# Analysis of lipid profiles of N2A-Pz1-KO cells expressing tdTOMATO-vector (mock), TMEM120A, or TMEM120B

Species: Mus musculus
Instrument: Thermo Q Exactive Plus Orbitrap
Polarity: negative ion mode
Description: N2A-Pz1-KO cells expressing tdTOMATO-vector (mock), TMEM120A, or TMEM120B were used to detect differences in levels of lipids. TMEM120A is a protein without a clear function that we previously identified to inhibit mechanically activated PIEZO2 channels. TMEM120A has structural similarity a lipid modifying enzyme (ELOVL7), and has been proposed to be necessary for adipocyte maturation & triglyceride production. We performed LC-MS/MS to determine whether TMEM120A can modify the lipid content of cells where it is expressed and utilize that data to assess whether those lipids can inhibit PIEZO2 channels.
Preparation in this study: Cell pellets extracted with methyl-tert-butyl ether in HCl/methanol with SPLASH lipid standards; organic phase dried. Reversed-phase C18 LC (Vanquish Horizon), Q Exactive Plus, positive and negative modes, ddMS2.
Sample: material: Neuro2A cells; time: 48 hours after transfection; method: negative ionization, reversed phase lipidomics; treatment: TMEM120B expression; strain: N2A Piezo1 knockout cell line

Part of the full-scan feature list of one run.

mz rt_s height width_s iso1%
864.5253 659 4.8e4 7 -
329.2396 659 3.8e5 9 -
217.0030 659 2.5e5 14 -
405.2233 659 1.4e5 9 -
255.2240 659 8.5e4 3 -
365.2066 659 8.1e4 7 -
479.3740 659 6.0e4 6 -
471.2514 659 5.6e4 11 -
491.2388 660 1.5e5 10 -
431.2646 660 1.1e5 7 -
573.2421 660 8.1e4 11 33
768.5056 660 6.5e4 7 -
451.3194 660 5.9e4 9 -
283.2431 660 1.1e5 8 28
467.2276 660 5.8e4 10 -
395.2202 660 5.1e4 6 -
638.4402 661 7.7e4 7 -
529.2543 661 6.4e4 4 -
303.0672 661 6.0e4 8 -
339.2326 661 5.3e4 15 -
632.4766 661 1.3e5 6 -
423.2207 661 1.2e5 7 -
400.2243 661 9.3e4 10 -
446.3307 661 8.0e4 7 -
389.2504 661 7.0e4 8 -
442.2312 661 5.5e4 10 -
453.2233 661 4.9e4 10 -
337.1914 662 9.0e4 12 -
711.4591 662 8.5e4 6 -
423.3841 662 8.0e4 11 -
387.2423 662 7.1e4 10 -
385.1915 662 7.0e4 11 -
389.2137 662 6.4e4 9 -
526.2451 662 5.3e4 12 -
477.3004 662 5.3e4 9 -
481.2561 662 4.9e4 8 -
365.2503 662 3.8e5 11 25
580.3618 662 3.7e5 12 37
342.2536 662 1.8e5 11 -
361.1915 662 1.6e5 10 -
341.2065 662 1.4e5 11 -
653.4549 662 1.2e5 6 -
391.2462 662 9.2e4 8 -
340.2127 662 8.4e4 7 -
477.3702 662 7.6e4 11 -
437.2493 662 7.4e4 6 -
413.2363 662 6.7e4 6 -
325.2382 662 6.0e4 9 -
443.1944 662 5.6e4 9 -
259.2323 662 5.0e4 7 -
629.4551 663 2.5e5 8 46
343.2459 663 2.4e5 10 -
363.2095 663 2.3e5 9 -
631.4732 663 2.1e5 6 -
584.4763 663 1.5e5 8 16
520.3405 663 1.1e5 13 -
687.4594 663 1.1e5 9 47
412.2103 663 9.6e4 10 -
766.5265 663 9.5e4 10 -
769.4639 663 7.3e4 8 -
381.2453 663 6.4e4 8 -
655.4730 663 5.6e4 8 -
277.1446 663 4.8e4 8 -
407.2647 663 2.3e5 10 -
559.4731 663 2.2e5 7 -
443.2278 663 2.0e5 10 -
220.0275 663 1.8e5 6 -
383.2646 663 1.2e5 10 -
363.1884 663 8.1e4 6 -
357.2450 663 6.5e4 8 -
454.2643 663 6.4e4 8 -
793.4638 663 6.4e4 6 -
689.2494 663 5.5e4 13 -
457.2436 663 5.1e4 9 -
339.2094 664 3.8e5 10 -
605.4547 664 2.4e5 8 46
340.2537 664 2.1e5 11 -
386.3274 664 1.7e5 8 -
423.2515 664 9.4e4 15 -
371.2202 664 9.2e4 6 28
631.2454 664 8.4e4 13 29
305.2484 664 8.3e4 10 -
425.2695 664 6.8e4 10 -
401.2099 664 4.9e4 10 -
399.2207 664 3.8e5 12 -
447.2515 664 1.8e5 9 35
581.4550 664 1.1e5 9 45
419.2277 664 1.0e5 11 -
766.4900 664 8.7e4 14 -
389.2363 664 8.5e4 9 -
259.2361 664 6.5e4 5 -
366.2491 664 5.0e4 9 -
480.2598 664 4.8e4 7 -
583.4730 665 2.6e5 8 -
388.2104 665 2.3e5 11 -
325.2745 665 1.3e5 15 29
607.2447 665 1.3e5 12 -
411.2633 665 9.6e4 10 -
347.2201 665 9.3e4 12 -
339.2538 665 7.1e4 9 -
455.2607 665 7.0e4 6 47
303.0629 665 6.2e4 11 -
413.2494 665 5.5e4 4 -
521.3440 665 5.3e4 10 -
344.2493 665 5.2e4 9 -
403.2641 665 4.8e4 7 -
494.3333 665 4.8e4 2 -
525.2417 665 2.3e5 12 -
549.2416 665 2.1e5 12 26
444.2423 665 1.5e5 12 -
396.2179 665 1.2e5 10 36
560.4766 665 9.2e4 6 -
663.4581 665 8.1e4 7 -
279.0828 665 7.3e4 11 -
423.2730 665 7.0e4 7 -
602.3435 665 5.8e4 12 -
712.4627 665 5.0e4 7 -
227.2017 666 3.5e5 4 -
270.2520 666 1.0e5 17 -
505.2545 666 6.5e4 12 -
511.2262 666 5.4e4 7 -
368.2493 666 5.3e4 10 -
436.2533 666 5.1e4 6 -
364.2539 666 9.1e4 10 -
446.2133 666 4.8e4 5 -
364.2104 667 9.5e4 12 -
419.1946 667 5.6e4 8 -
606.3772 667 2.2e5 13 33
204.9424 667 5.4e4 21 -
611.4126 668 2.1e5 11 22
558.3565 668 1.3e5 13 35
315.2093 668 9.3e4 10 -
808.5363 668 1.8e5 16 57
692.4133 669 8.1e4 13 41
410.3274 669 7.6e4 11 -
448.3359 671 6.8e4 10 -
363.2207 671 5.6e4 9 -
395.2741 671 5.7e4 10 -
373.2574 672 1.5e5 14 -
429.3221 672 5.3e4 14 -
349.2358 672 1.7e5 12 -
461.3482 672 1.0e5 9 -
422.2930 672 6.7e4 9 -
217.0347 673 3.3e5 12 -
217.0030 673 2.8e5 16 -
447.3326 673 2.6e5 12 -
652.4193 673 1.1e5 13 45
864.5253 673 6.5e4 9 45
431.2390 673 5.8e4 13 -
469.0291 674 1.4e5 13 -
433.3323 674 5.9e4 9 -
375.3116 674 5.4e4 11 -
455.0134 674 4.8e4 13 -
434.2766 675 3.4e5 10 21
391.2662 675 8.4e4 9 -
372.2610 675 7.0e4 13 -
433.2803 675 4.7e4 8 -
387.0260 675 3.4e5 19 -
493.2546 675 1.7e5 9 -
463.3639 675 9.5e4 11 -
575.2578 675 8.2e4 8 30
590.3438 675 5.2e4 8 -
285.0355 676 1.8e5 19 -
373.0104 676 1.1e5 12 -
551.0317 676 5.4e4 12 -
637.4280 676 1.7e5 15 -
291.0073 676 1.3e5 15 -
306.0263 676 5.8e4 20 -
473.2672 676 5.3e4 7 -
508.3406 677 3.1e5 11 29
494.2580 677 5.7e4 7 -
388.0294 677 5.2e4 9 -
441.2030 677 1.0e5 10 -
393.2617 677 5.4e4 8 -
331.2553 678 2.6e5 10 -
367.0385 678 1.3e5 15 -
204.0359 678 7.6e4 10 -
449.0417 678 7.5e4 14 -
227.0540 678 3.3e5 13 -
425.2364 679 1.2e5 8 34
718.4287 679 7.3e4 8 -
792.5053 679 6.2e4 7 -
386.2766 679 4.9e4 6 -
389.2889 680 1.7e5 8 -
405.2232 680 8.5e4 4 -
665.2478 680 6.0e4 2 -
345.2815 680 1.4e5 10 -
482.3354 680 1.3e5 5 -
927.5393 680 1.3e5 10 -
557.4548 680 6.8e4 3 -
232.0853 680 5.9e4 87 -
340.2102 681 2.3e5 15 -
255.3604 681 1.8e5 3 -
395.1945 681 1.4e5 12 -
431.0478 681 9.9e4 5 -
469.2547 681 9.7e4 4 -
401.3382 681 8.5e4 2 -
689.4751 681 7.2e4 3 -
473.2825 681 5.8e4 3 -
352.2241 681 3.3e5 3 -
